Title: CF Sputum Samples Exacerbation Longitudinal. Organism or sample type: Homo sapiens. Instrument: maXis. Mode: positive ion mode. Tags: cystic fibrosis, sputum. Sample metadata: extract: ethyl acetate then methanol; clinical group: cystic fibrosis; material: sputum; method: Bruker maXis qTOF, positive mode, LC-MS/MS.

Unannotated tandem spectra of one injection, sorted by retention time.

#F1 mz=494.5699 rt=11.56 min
135.003 [3]
150.132 [3]
152.050 [4]
158.961 [3]
167.007 [3]
216.923 [3]
235.131 [5]
242.279 [4]
242.925 [4]
243.288 [5]
261.146 [4]
270.298 [3]
290.889 [5]
320.863 [5]
321.166 [5]
357.154 [4]
391.307 [5]
404.795 [3]
421.856 [3]
433.176 [3]
490.172 [3]
494.570 [100]

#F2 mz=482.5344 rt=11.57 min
129.991 [12]
196.175 [12]
223.131 [12]
226.254 [12]
230.262 [13]
248.942 [14]
254.288 [46]
255.288 [19]
258.280 [14]
259.290 [11]
268.302 [17]
269.307 [17]
283.316 [15]
312.086 [14]
349.167 [13]
350.973 [12]
353.427 [13]
371.161 [13]
408.459 [13]
413.288 [14]
464.525 [22]
482.534 [100]

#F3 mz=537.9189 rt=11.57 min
98.098 [16]
129.991 [61]
130.984 [13]
132.989 [16]
158.966 [30]
174.951 [14]
197.975 [37]
198.958 [16]
198.967 [14]
200.955 [100]
226.956 [30]
264.929 [16]
265.970 [15]
284.298 [19]
319.140 [16]
332.996 [14]
337.171 [17]
398.879 [16]
404.139 [20]
410.263 [14]
499.491 [14]
506.857 [13]

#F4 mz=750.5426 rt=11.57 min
120.964 [35]
133.102 [39]
135.000 [61]
164.009 [52]
184.075 [35]
226.955 [59]
270.982 [78]
337.268 [36]
338.294 [38]
430.947 [48]
502.878 [40]
587.539 [61]
609.538 [42]
685.434 [41]
694.511 [39]
705.489 [35]
707.509 [60]
709.385 [100]
710.399 [89]
711.391 [54]
748.502 [48]
750.539 [87]

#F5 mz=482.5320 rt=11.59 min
97.105 [10]
111.119 [12]
129.988 [13]
144.997 [10]
150.132 [15]
226.254 [11]
227.258 [10]
240.919 [10]
254.288 [36]
255.294 [19]
258.263 [11]
258.288 [21]
263.176 [12]
283.326 [12]
302.140 [11]
317.223 [14]
332.905 [13]
464.519 [22]
464.550 [13]
466.529 [10]
480.330 [11]
482.538 [100]

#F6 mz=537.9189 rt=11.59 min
129.989 [100]
135.000 [27]
158.967 [49]
197.974 [25]
198.785 [24]
200.955 [89]
226.955 [63]
235.987 [33]
265.962 [65]
266.291 [24]
267.130 [19]
286.308 [31]
299.306 [20]
333.112 [20]
360.715 [21]
401.012 [21]
437.374 [20]
443.262 [22]
455.543 [20]
473.117 [28]
535.362 [27]
535.592 [22]

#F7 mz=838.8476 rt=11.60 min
158.966 [13]
159.971 [8]
226.953 [79]
228.961 [12]
267.172 [9]
294.941 [17]
362.931 [61]
363.937 [7]
363.973 [12]
381.916 [8]
384.160 [8]
430.917 [100]
431.920 [18]
432.933 [12]
498.907 [26]
532.896 [8]
563.286 [8]
566.888 [13]
569.295 [8]
648.824 [8]
771.514 [7]
836.595 [9]

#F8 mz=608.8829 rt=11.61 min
135.005 [19]
158.966 [11]
200.954 [100]
226.957 [15]
265.194 [10]
265.966 [9]
270.982 [18]
273.839 [9]
282.317 [27]
298.915 [11]
309.000 [12]
315.022 [12]
338.052 [13]
355.060 [9]
378.922 [12]
437.179 [10]
439.291 [9]
447.896 [11]
466.233 [9]
520.583 [9]
606.444 [12]
606.789 [9]

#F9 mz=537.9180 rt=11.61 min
123.118 [28]
129.988 [100]
132.025 [30]
132.987 [32]
135.010 [30]
158.965 [80]
164.938 [33]
172.956 [23]
175.041 [30]
191.069 [23]
193.085 [26]
197.973 [46]
199.975 [22]
200.957 [70]
226.955 [31]
255.294 [22]
265.962 [63]
277.162 [31]
298.924 [46]
469.324 [22]
497.442 [23]
535.606 [25]

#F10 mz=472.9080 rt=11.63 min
106.948 [27]
129.990 [49]
132.991 [31]
135.004 [100]
135.028 [31]
158.966 [15]
159.974 [25]
165.055 [24]
177.169 [24]
200.957 [22]
205.083 [25]
222.121 [24]
226.955 [14]
238.079 [23]
251.126 [15]
262.112 [15]
361.036 [22]
470.394 [17]
471.329 [28]

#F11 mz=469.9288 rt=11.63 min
123.043 [25]
129.988 [100]
130.170 [19]
132.988 [22]
135.003 [21]
158.968 [42]
159.971 [17]
194.979 [27]
197.974 [22]
200.953 [38]
207.100 [36]
221.979 [21]
225.082 [26]
226.251 [18]
226.945 [22]
240.925 [17]
265.960 [18]
312.871 [19]
326.067 [18]
336.076 [19]
404.843 [22]
467.373 [15]

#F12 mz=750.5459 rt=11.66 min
120.970 [40]
135.121 [32]
158.972 [53]
164.007 [30]
177.090 [34]
226.955 [100]
341.052 [28]
392.292 [39]
394.878 [27]
404.935 [29]
416.301 [27]
477.773 [28]
569.979 [32]
609.509 [29]
685.460 [28]
707.510 [43]
708.507 [29]
709.396 [62]
711.378 [29]
712.369 [37]
747.505 [28]
748.814 [28]

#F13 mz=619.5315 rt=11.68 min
135.012 [19]
158.963 [30]
162.940 [19]
178.026 [16]
193.019 [15]
197.975 [15]
200.954 [18]
213.928 [17]
226.957 [27]
308.902 [20]
345.207 [17]
362.926 [18]
415.910 [21]
419.334 [16]
472.909 [17]
540.022 [15]
582.385 [23]
587.319 [15]
588.902 [14]
616.445 [14]
617.428 [16]
619.531 [100]

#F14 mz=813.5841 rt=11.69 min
135.107 [9]
150.129 [100]
151.133 [25]
226.957 [18]
227.966 [20]
270.975 [7]
294.943 [8]
310.955 [8]
322.272 [8]
406.952 [8]
413.175 [11]
446.930 [7]
540.904 [9]
608.885 [15]
610.909 [8]
632.634 [10]
647.565 [8]
708.823 [10]
746.795 [8]
810.601 [10]
811.613 [13]
811.724 [8]

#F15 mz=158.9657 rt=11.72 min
105.073 [43]
119.077 [66]
131.066 [38]
132.084 [53]
145.084 [42]
146.085 [100]

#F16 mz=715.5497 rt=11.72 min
100.961 [8]
135.000 [7]
158.964 [9]
184.068 [8]
195.140 [9]
226.953 [13]
243.943 [9]
270.986 [7]
308.909 [7]
316.075 [8]
363.276 [9]
375.939 [14]
416.925 [8]
448.865 [8]
502.877 [8]
645.552 [18]
646.551 [19]
647.561 [100]
648.570 [33]
649.578 [15]
650.585 [13]
712.579 [10]

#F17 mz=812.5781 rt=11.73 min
135.002 [7]
150.129 [100]
151.133 [11]
184.070 [6]
200.958 [11]
226.956 [16]
265.965 [21]
270.983 [9]
300.906 [7]
336.928 [9]
362.929 [12]
404.917 [7]
406.977 [7]
430.938 [6]
472.906 [11]
474.931 [7]
475.140 [7]
566.895 [9]
615.620 [7]
746.556 [7]
751.552 [8]
752.524 [8]

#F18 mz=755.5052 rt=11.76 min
129.988 [46]
135.002 [29]
158.969 [20]
166.021 [19]
184.080 [27]
226.952 [32]
270.972 [22]
336.943 [21]
352.219 [23]
362.304 [19]
362.914 [19]
363.287 [29]
450.342 [21]
469.919 [19]
560.978 [20]
584.303 [20]
611.568 [26]
613.538 [24]
619.531 [100]
620.536 [42]
685.446 [20]
752.769 [22]

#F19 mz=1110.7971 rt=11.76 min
137.059 [37]
150.139 [32]
226.954 [100]
420.888 [29]
429.221 [33]
430.917 [82]
430.948 [32]
448.929 [32]
498.903 [38]
515.891 [34]
566.887 [40]
598.873 [30]
619.528 [31]
702.864 [45]
703.863 [33]
718.499 [30]
770.866 [41]
771.834 [30]
772.901 [34]
782.553 [30]
838.853 [50]
923.818 [44]

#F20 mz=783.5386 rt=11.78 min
122.098 [18]
158.965 [25]
184.075 [50]
226.955 [42]
242.925 [19]
253.155 [16]
253.985 [16]
265.958 [18]
266.960 [17]
312.053 [20]
346.184 [16]
350.265 [16]
372.962 [20]
378.917 [24]
420.313 [17]
430.920 [18]
472.987 [17]
598.503 [16]
647.563 [100]
648.572 [59]
780.508 [25]
781.556 [16]

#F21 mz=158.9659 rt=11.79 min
104.051 [71]
118.067 [35]
130.061 [61]
144.083 [13]
145.078 [100]
146.094 [56]

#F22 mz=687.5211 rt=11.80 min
135.003 [6]
158.962 [6]
177.045 [5]
200.954 [7]
216.920 [7]
226.953 [12]
265.963 [7]
285.010 [6]
342.325 [6]
356.066 [5]
395.033 [5]
419.893 [6]
427.232 [6]
430.100 [6]
476.365 [7]
619.530 [100]
619.622 [11]
620.447 [7]
620.536 [40]
650.458 [7]
684.524 [7]
685.444 [28]

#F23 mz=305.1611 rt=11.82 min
91.054 [24]
129.986 [17]
212.243 [32]
262.150 [11]
290.238 [7]
291.202 [19]
305.162 [100]

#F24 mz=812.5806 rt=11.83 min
147.090 [9]
150.129 [100]
151.134 [27]
158.965 [15]
200.957 [12]
226.957 [32]
248.158 [10]
253.278 [9]
264.269 [15]
265.275 [11]
265.965 [14]
336.931 [14]
406.956 [13]
430.923 [27]
443.258 [10]
472.903 [15]
514.884 [9]
614.609 [15]
647.571 [14]
673.566 [9]
809.575 [11]
810.590 [9]

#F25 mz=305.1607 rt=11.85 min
212.237 [44]
213.239 [29]
265.752 [13]
293.103 [20]
305.162 [100]

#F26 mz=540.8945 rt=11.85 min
129.988 [43]
135.003 [46]
136.008 [22]
150.066 [21]
158.965 [19]
200.954 [100]
201.962 [26]
226.953 [34]
265.961 [49]
268.928 [19]
268.968 [22]
270.988 [82]
276.927 [28]
336.931 [73]
339.158 [21]
362.937 [24]
401.945 [19]
404.902 [19]
442.312 [20]
495.279 [23]
539.290 [23]
539.371 [21]

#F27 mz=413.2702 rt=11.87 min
135.000 [9]
150.130 [100]
189.011 [42]
205.011 [44]
209.081 [36]
216.925 [34]
226.215 [31]
263.095 [39]
279.161 [38]
301.137 [44]
310.183 [38]
322.873 [25]
343.147 [26]
345.122 [30]
349.186 [44]
353.158 [34]
373.181 [23]
411.275 [31]

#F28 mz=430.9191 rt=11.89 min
90.977 [14]
150.126 [15]
158.965 [100]
159.006 [2]
159.966 [13]
165.053 [10]
197.088 [13]
211.114 [9]
226.952 [28]
227.957 [15]
239.094 [7]
256.147 [6]
293.113 [4]
323.861 [8]
393.215 [11]
393.267 [6]
429.292 [6]
429.331 [10]

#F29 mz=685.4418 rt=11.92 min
106.950 [32]
158.969 [27]
200.951 [11]
226.956 [26]
242.987 [16]
268.948 [13]
311.928 [12]
336.941 [12]
367.165 [11]
410.009 [12]
415.163 [16]
430.911 [16]
466.878 [14]
469.915 [12]
481.211 [11]
482.531 [12]
619.535 [77]
620.539 [23]
651.920 [21]
682.583 [15]
683.583 [21]
685.439 [100]

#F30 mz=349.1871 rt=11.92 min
142.953 [13]
247.137 [21]
292.695 [7]
344.807 [20]
349.186 [100]

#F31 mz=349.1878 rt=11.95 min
134.082 [26]
309.196 [35]
337.200 [28]
349.185 [100]

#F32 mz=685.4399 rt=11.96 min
90.976 [18]
150.129 [22]
158.967 [36]
225.745 [21]
226.952 [51]
347.295 [18]
359.178 [19]
404.919 [19]
411.162 [24]
414.900 [20]
498.913 [18]
549.270 [19]
553.176 [19]
571.506 [19]
587.449 [19]
598.849 [17]
609.434 [22]
619.533 [75]
620.539 [18]
682.609 [17]
683.632 [18]
685.438 [100]

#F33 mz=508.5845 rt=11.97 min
129.991 [7]
143.043 [10]
158.964 [8]
207.966 [9]
230.932 [14]
240.919 [9]
242.940 [7]
256.264 [8]
256.296 [9]
261.130 [7]
270.320 [8]
301.137 [9]
316.904 [10]
334.276 [8]
408.882 [10]
421.861 [8]
437.204 [8]
461.257 [8]
490.300 [10]
492.099 [8]
492.550 [8]
508.587 [100]

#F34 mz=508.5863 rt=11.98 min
148.939 [7]
158.960 [9]
193.091 [7]
200.957 [10]
229.113 [11]
254.291 [8]
255.978 [6]
256.287 [9]
280.169 [8]
297.343 [7]
338.246 [7]
353.202 [8]
362.281 [9]
398.883 [6]
438.265 [8]
449.836 [11]
458.748 [8]
465.254 [8]
465.507 [8]
469.337 [9]
505.343 [9]
508.583 [100]

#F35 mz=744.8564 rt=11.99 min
90.976 [18]
135.005 [19]
184.077 [34]
200.954 [100]
226.954 [73]
242.929 [34]
265.961 [70]
268.939 [19]
270.976 [21]
336.933 [54]
338.962 [23]
386.253 [28]
401.932 [20]
404.922 [21]
406.954 [36]
430.914 [35]
446.263 [19]
502.895 [20]
520.873 [19]
597.530 [20]
705.483 [23]
728.826 [21]

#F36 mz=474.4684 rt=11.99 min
135.005 [100]
136.003 [45]
158.971 [45]
173.113 [36]
197.074 [14]
200.148 [31]
200.952 [51]
203.030 [24]
203.067 [40]
206.922 [20]
226.958 [30]
248.214 [45]
270.982 [42]
296.020 [25]
306.974 [12]
330.908 [23]
349.163 [35]
389.275 [38]
418.270 [48]
419.371 [27]
471.313 [34]
472.524 [23]

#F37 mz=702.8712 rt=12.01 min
135.121 [4]
158.966 [16]
184.070 [4]
226.954 [100]
227.961 [10]
294.945 [22]
295.014 [4]
311.262 [4]
339.293 [5]
362.929 [21]
363.930 [4]
364.265 [4]
382.885 [5]
423.206 [4]
430.923 [12]
432.932 [4]
498.908 [4]
506.883 [5]
534.865 [4]
559.527 [4]
570.398 [4]
624.814 [4]

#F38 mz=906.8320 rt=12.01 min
158.967 [15]
226.952 [100]
247.059 [12]
265.961 [28]
294.939 [20]
362.936 [84]
430.921 [85]
459.933 [12]
498.906 [94]
500.492 [12]
542.880 [14]
551.109 [14]
553.340 [22]
566.890 [35]
567.891 [16]
570.874 [14]
652.886 [12]
734.829 [12]
770.508 [25]
772.521 [16]
840.837 [12]
862.751 [12]

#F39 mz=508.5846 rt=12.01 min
129.988 [6]
200.977 [6]
229.125 [6]
230.942 [7]
234.997 [5]
240.258 [7]
256.303 [5]
270.314 [6]
291.158 [6]
298.931 [5]
366.921 [7]
371.163 [7]
373.173 [9]
377.198 [6]
388.180 [7]
439.287 [6]
448.848 [5]
471.858 [7]
478.530 [7]
492.568 [6]
506.265 [5]
508.583 [100]

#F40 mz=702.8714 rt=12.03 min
106.948 [5]
158.968 [17]
183.177 [5]
184.076 [9]
226.953 [100]
227.955 [6]
228.957 [4]
273.178 [5]
279.274 [7]
294.943 [20]
337.259 [4]
339.291 [7]
340.299 [5]
341.313 [6]
362.935 [24]
363.936 [5]
364.939 [7]
430.922 [9]
432.820 [5]
498.923 [7]
561.506 [4]
693.394 [5]

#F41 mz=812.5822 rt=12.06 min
97.070 [11]
135.103 [12]
150.130 [100]
151.131 [10]
226.954 [29]
294.943 [11]
337.266 [9]
362.925 [11]
401.940 [16]
404.922 [15]
406.988 [11]
430.920 [36]
469.928 [11]
472.904 [15]
474.941 [16]
537.917 [14]
540.894 [20]
628.795 [10]
658.941 [12]
678.912 [15]
709.804 [11]
810.612 [25]

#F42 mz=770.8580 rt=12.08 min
123.041 [6]
132.987 [6]
150.136 [6]
158.965 [8]
195.005 [12]
226.954 [100]
227.954 [12]
270.140 [6]
294.943 [18]
315.920 [7]
352.911 [6]
361.267 [8]
362.930 [62]
427.208 [6]
427.911 [6]
430.919 [50]
432.940 [6]
498.850 [6]
567.895 [6]
608.516 [7]
627.542 [10]
767.577 [6]

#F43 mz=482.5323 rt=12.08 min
100.121 [7]
135.003 [7]
140.966 [5]
141.991 [7]
147.003 [5]
158.965 [11]
180.954 [7]
230.253 [6]
232.065 [6]
243.294 [7]
254.287 [16]
255.291 [11]
258.278 [10]
282.311 [6]
295.127 [6]
339.067 [5]
368.249 [6]
422.474 [5]
442.312 [5]
464.521 [18]
465.521 [10]
482.534 [100]

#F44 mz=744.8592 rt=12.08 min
123.122 [33]
135.007 [43]
164.020 [35]
177.087 [25]
184.076 [54]
185.995 [25]
200.952 [58]
226.953 [100]
265.965 [77]
266.968 [51]
270.980 [40]
277.136 [25]
336.933 [60]
362.936 [60]
404.915 [48]
430.911 [40]
433.234 [26]
473.909 [29]
605.478 [26]
675.566 [27]
683.467 [34]
689.793 [29]

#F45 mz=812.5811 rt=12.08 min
107.969 [11]
135.008 [13]
135.108 [12]
146.982 [13]
150.130 [100]
151.132 [23]
184.076 [23]
200.959 [18]
226.955 [67]
270.971 [12]
279.986 [13]
333.948 [13]
333.981 [12]
336.926 [24]
404.913 [23]
474.936 [13]
540.888 [18]
627.546 [14]
670.012 [14]
709.820 [11]
746.518 [11]
810.627 [13]

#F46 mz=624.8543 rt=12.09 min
150.129 [21]
158.965 [37]
200.955 [31]
206.081 [28]
208.942 [24]
216.927 [78]
218.922 [41]
226.954 [100]
238.107 [19]
242.934 [26]
265.966 [23]
272.087 [21]
278.147 [25]
282.322 [24]
285.020 [26]
332.898 [24]
352.918 [23]
398.807 [23]
477.995 [24]
510.559 [22]
558.022 [21]
622.021 [41]

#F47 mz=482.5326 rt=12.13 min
112.117 [8]
127.158 [10]
133.021 [10]
163.075 [10]
172.122 [12]
226.267 [15]
230.245 [8]
241.915 [11]
250.990 [10]
254.252 [8]
254.287 [26]
265.966 [11]
282.328 [9]
284.298 [9]
290.889 [13]
370.165 [8]
373.912 [8]
424.858 [10]
429.296 [12]
436.243 [11]
464.525 [15]
482.534 [100]

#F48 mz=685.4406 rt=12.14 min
216.931 [16]
226.951 [31]
242.922 [19]
250.162 [17]
294.936 [15]
298.924 [29]
310.966 [16]
326.214 [17]
352.896 [15]
363.935 [17]
396.886 [19]
434.887 [18]
447.896 [16]
504.892 [21]
505.343 [24]
556.392 [16]
568.911 [22]
619.539 [19]
641.888 [21]
683.275 [15]
683.450 [21]
685.439 [100]

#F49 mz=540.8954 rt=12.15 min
123.120 [19]
129.988 [50]
130.993 [17]
132.985 [16]
135.006 [70]
158.966 [52]
197.972 [14]
200.955 [100]
201.958 [38]
202.990 [15]
226.951 [28]
242.925 [20]
249.140 [19]
270.281 [15]
283.322 [18]
300.316 [14]
304.983 [16]
323.188 [18]
488.860 [17]
507.811 [18]
538.591 [40]
539.306 [14]

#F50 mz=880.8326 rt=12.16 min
135.005 [26]
158.968 [29]
159.966 [29]
200.957 [44]
208.945 [30]
226.956 [100]
270.981 [80]
303.144 [29]
333.941 [37]
333.965 [28]
336.926 [59]
362.922 [52]
401.946 [67]
406.962 [39]
469.918 [37]
472.899 [44]
474.944 [46]
498.899 [33]
652.891 [29]
777.173 [26]
813.532 [27]
836.646 [32]

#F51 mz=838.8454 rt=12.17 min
158.963 [12]
226.955 [62]
265.965 [8]
280.152 [9]
290.109 [6]
294.939 [9]
362.932 [59]
362.994 [8]
427.076 [8]
430.919 [100]
431.920 [15]
498.907 [24]
499.906 [11]
516.897 [6]
555.336 [7]
566.894 [26]
634.888 [9]
640.875 [7]
707.536 [8]
772.523 [7]
789.863 [7]
836.612 [11]

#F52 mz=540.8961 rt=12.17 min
101.099 [13]
129.990 [28]
132.987 [42]
135.004 [15]
150.129 [29]
158.971 [14]
197.975 [14]
200.954 [100]
242.922 [15]
270.988 [14]
288.904 [15]
305.953 [16]
378.923 [15]
479.541 [13]
485.227 [12]
498.290 [18]
505.813 [17]
516.355 [15]
520.582 [14]
538.313 [13]
538.599 [32]
539.375 [16]

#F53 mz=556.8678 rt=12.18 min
132.982 [26]
136.003 [29]
148.961 [31]
158.965 [35]
200.960 [36]
210.155 [45]
216.922 [63]
218.922 [27]
226.956 [100]
263.157 [25]
265.960 [27]
330.886 [25]
333.196 [28]
353.154 [34]
353.281 [36]
366.925 [45]
376.869 [31]
380.882 [33]
434.908 [32]
494.566 [28]
554.389 [35]
555.350 [28]

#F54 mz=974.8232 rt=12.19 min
158.966 [15]
193.046 [20]
226.954 [67]
265.965 [21]
270.986 [17]
351.040 [20]
362.930 [53]
430.914 [100]
446.957 [15]
488.892 [20]
498.907 [39]
566.893 [53]
569.362 [18]
592.888 [18]
634.888 [30]
636.889 [17]
689.030 [15]
702.863 [38]
728.800 [15]
772.522 [22]
832.593 [16]
840.518 [17]

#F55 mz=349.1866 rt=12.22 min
265.049 [18]
333.156 [11]
347.180 [18]
347.266 [13]
349.186 [100]

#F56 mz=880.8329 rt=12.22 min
135.000 [26]
135.019 [27]
158.967 [29]
197.980 [30]
226.953 [82]
265.963 [27]
336.922 [31]
352.914 [30]
362.934 [64]
404.924 [82]
434.009 [28]
469.932 [82]
472.907 [100]
473.905 [27]
474.949 [35]
498.903 [54]
540.917 [32]
556.885 [27]
609.926 [31]
786.862 [29]
810.601 [39]
880.844 [35]

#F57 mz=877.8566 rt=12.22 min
130.158 [44]
158.966 [71]
217.117 [49]
226.952 [100]
265.968 [90]
266.970 [52]
270.984 [44]
336.922 [80]
362.934 [99]
381.298 [73]
384.913 [41]
404.917 [53]
430.923 [41]
466.924 [47]
469.936 [72]
472.908 [66]
498.904 [67]
540.894 [61]
678.907 [44]
703.814 [47]
752.549 [40]
810.603 [76]

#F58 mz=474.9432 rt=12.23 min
132.989 [14]
135.003 [49]
158.969 [16]
179.069 [24]
200.954 [100]
223.160 [13]
226.956 [39]
268.967 [14]
269.140 [14]
270.983 [44]
288.052 [19]
294.956 [18]
337.083 [17]
339.158 [16]
340.174 [18]
341.170 [14]
369.208 [19]
407.141 [15]
414.981 [15]
472.342 [15]
473.231 [17]
473.344 [26]

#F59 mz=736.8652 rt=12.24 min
158.969 [31]
200.964 [26]
202.953 [21]
226.953 [100]
227.957 [21]
242.939 [23]
326.908 [23]
336.930 [20]
362.932 [47]
378.269 [20]
381.325 [22]
396.938 [19]
430.916 [27]
436.172 [20]
474.958 [26]
505.182 [19]
566.886 [20]
567.881 [24]
634.882 [36]
683.774 [24]
707.007 [24]
733.826 [21]

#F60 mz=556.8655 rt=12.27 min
140.147 [24]
158.970 [84]
180.114 [25]
216.925 [74]
217.091 [22]
218.919 [22]
226.953 [100]
265.966 [24]
285.017 [25]
287.056 [23]
298.921 [52]
301.217 [26]
330.897 [25]
368.910 [26]
380.878 [28]
420.868 [25]
488.257 [25]
502.899 [25]
525.334 [26]
554.394 [26]
554.567 [29]
555.289 [27]
